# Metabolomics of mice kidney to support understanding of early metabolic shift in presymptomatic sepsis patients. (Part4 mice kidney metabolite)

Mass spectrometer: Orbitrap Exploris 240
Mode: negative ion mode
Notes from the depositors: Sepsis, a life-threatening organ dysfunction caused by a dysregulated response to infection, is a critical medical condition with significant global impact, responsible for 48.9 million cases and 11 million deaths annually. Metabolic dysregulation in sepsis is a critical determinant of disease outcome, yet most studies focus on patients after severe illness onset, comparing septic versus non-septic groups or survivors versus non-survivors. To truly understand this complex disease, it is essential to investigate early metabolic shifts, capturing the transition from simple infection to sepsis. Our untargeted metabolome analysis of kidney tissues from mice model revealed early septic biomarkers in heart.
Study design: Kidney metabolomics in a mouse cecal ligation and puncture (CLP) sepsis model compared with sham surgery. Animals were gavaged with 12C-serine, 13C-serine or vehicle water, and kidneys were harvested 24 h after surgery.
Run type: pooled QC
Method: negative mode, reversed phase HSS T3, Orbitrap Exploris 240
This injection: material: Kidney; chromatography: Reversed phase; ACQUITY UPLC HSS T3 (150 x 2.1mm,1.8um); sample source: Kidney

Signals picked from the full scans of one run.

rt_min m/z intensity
6.16 350.172 1.8e5
6.16 414.186 1.5e5
6.16 842.418 1.3e5
6.16 464.165 1.3e5
6.16 245.114 1.2e5
6.16 472.278 1.2e5
6.16 338.984 1.1e5
6.16 302.086 1.0e5
6.16 630.384 9.8e4
6.16 600.320 9.4e4
6.16 364.188 9.1e4
6.16 287.010 6.7e4
6.16 841.915 6.2e4
6.16 336.157 5.9e4
6.17 348.005 3.2e5
6.17 349.013 2.9e5
6.17 385.257 2.3e5
6.17 378.167 1.6e5
6.17 642.322 1.6e5
6.17 485.224 1.4e5
6.17 372.214 1.4e5
6.17 271.070 1.3e5
6.17 532.163 1.3e5
6.17 774.856 1.1e5
6.17 875.863 1.1e5
6.17 832.347 1.1e5
6.17 398.187 1.0e5
6.17 530.356 9.9e4
6.17 431.288 9.4e4
6.17 394.162 9.3e4
6.17 518.320 8.1e4
6.17 370.084 7.9e4
6.17 407.207 7.2e4
6.17 187.061 7.1e4
6.17 506.943 6.2e4
6.18 248.060 2.1e5
6.18 145.051 1.9e5
6.18 366.215 1.9e5
6.18 318.167 1.7e5
6.18 346.209 1.6e5
6.18 552.782 1.6e5
6.18 324.133 1.4e5
6.18 575.305 1.3e5
6.18 300.204 1.1e5
6.18 403.183 1.1e5
6.19 859.407 1.6e5
6.19 536.233 1.6e5
6.19 148.044 1.1e5
6.19 142.051 1.0e5
6.19 441.210 9.6e4
6.19 432.160 8.4e4
6.19 354.144 5.9e4
6.20 380.031 4.1e5
6.20 370.002 2.8e5
6.20 501.236 2.5e5
6.20 117.056 2.1e5
6.20 587.230 1.7e5
6.20 333.107 1.3e5
6.20 359.194 1.1e5
6.20 335.034 1.1e5
6.20 360.982 1.0e5
6.20 519.243 1.0e5
6.20 371.999 8.5e4
6.20 325.005 8.1e4
6.20 361.971 7.6e4
6.20 551.245 6.6e4
6.20 430.231 6.6e4
6.21 364.036 4.2e5
6.21 354.008 3.2e5
6.21 221.093 2.4e5
6.21 319.984 1.9e5
6.21 416.165 1.8e5
6.21 399.189 1.7e5
6.21 338.149 1.7e5
6.21 189.077 1.6e5
6.21 389.984 1.5e5
6.21 432.235 1.5e5
6.21 514.213 1.5e5
6.21 274.986 1.4e5
6.21 359.974 1.2e5
6.21 254.928 1.1e5
6.21 733.387 1.0e5
6.21 371.230 8.9e4
6.21 544.224 8.6e4
6.21 391.981 8.2e4
6.21 197.043 7.8e4
6.21 500.236 7.5e4
6.21 389.223 7.1e4
6.21 269.984 6.5e4
6.21 401.094 6.4e4
6.21 214.033 6.2e4
6.21 306.004 6.1e4
6.21 460.155 5.8e4
6.22 691.817 4.7e5
6.22 272.162 3.0e5
6.22 582.363 2.3e5
6.22 470.226 2.0e5
6.22 392.183 1.8e5
6.22 259.130 1.6e5
6.22 436.197 1.4e5
6.22 429.160 1.2e5
6.22 517.288 1.2e5
6.22 360.178 1.0e5
6.22 770.852 9.7e4
6.22 309.955 9.4e4
6.22 315.168 8.3e4
6.22 99.045 7.3e4
6.22 386.154 7.2e4
6.22 215.002 7.2e4
6.22 445.231 6.8e4
6.22 463.216 6.6e4
6.23 158.082 3.6e5
6.23 423.202 3.2e5
6.23 308.099 1.7e5
6.23 388.173 1.2e5
6.23 551.197 1.1e5
6.23 351.143 9.9e4
6.23 656.298 7.6e4
6.23 712.437 7.0e4
6.23 500.199 6.2e4
6.24 400.134 3.4e5
6.24 322.118 3.1e5
6.24 302.172 2.9e5
6.24 288.157 1.7e5
6.24 242.049 1.7e5
6.24 402.150 1.6e5
6.24 125.873 1.6e5
6.24 450.221 1.5e5
6.24 254.115 1.5e5
6.24 183.848 1.0e5
6.24 324.133 9.6e4
6.24 387.225 8.7e4
6.24 450.149 7.7e4
6.24 433.230 7.5e4
6.24 373.209 7.4e4
6.24 372.133 7.2e4
6.24 358.117 6.5e4
6.26 406.050 3.1e5
6.26 330.167 2.2e5
6.26 396.022 1.9e5
6.26 600.300 1.5e5
6.26 375.121 1.3e5
6.26 460.191 1.2e5
6.26 444.196 1.2e5
6.26 312.193 1.2e5
6.26 436.134 1.0e5
6.26 127.870 9.7e4
6.26 385.993 9.7e4
6.27 503.197 4.6e5
6.27 425.181 4.6e5
6.27 452.200 1.7e5
6.27 389.204 1.7e5
6.27 332.183 1.2e5
6.27 605.258 1.2e5
6.27 366.180 1.1e5
6.27 217.866 1.1e5
6.27 315.096 1.0e5
6.27 382.175 9.5e4
6.27 392.031 9.4e4
6.27 387.189 9.4e4
6.27 308.138 8.9e4
6.27 273.008 8.2e4
6.27 389.147 7.9e4
6.27 275.104 7.1e4
6.27 446.176 6.9e4
6.28 759.890 2.3e5
6.28 488.273 1.6e5
6.28 429.235 1.4e5
6.29 261.088 3.7e5
6.29 245.013 3.6e5
6.29 145.051 2.7e5
6.29 827.399 1.7e5
6.29 471.208 1.7e5
6.29 599.228 1.5e5
6.29 393.191 1.3e5
6.29 500.309 1.3e5
6.29 632.328 7.8e4
6.29 350.136 5.8e4
6.30 401.204 3.5e5
6.30 311.943 3.0e5
6.30 372.214 1.6e5
6.30 314.172 1.5e5
6.30 344.219 1.4e5
6.30 301.914 1.3e5
6.30 358.198 1.3e5
6.30 722.912 1.0e5
6.30 378.167 9.8e4
6.30 346.162 9.1e4
6.30 414.185 8.0e4
6.30 387.139 7.6e4
6.30 338.149 6.8e4
6.31 778.927 3.4e5
6.31 300.193 2.2e5
6.31 686.348 1.2e5
6.31 657.358 1.1e5
6.31 795.920 9.5e4
6.31 542.245 7.7e4
6.31 464.228 7.1e4
6.31 336.170 7.0e4
6.31 444.160 6.1e4
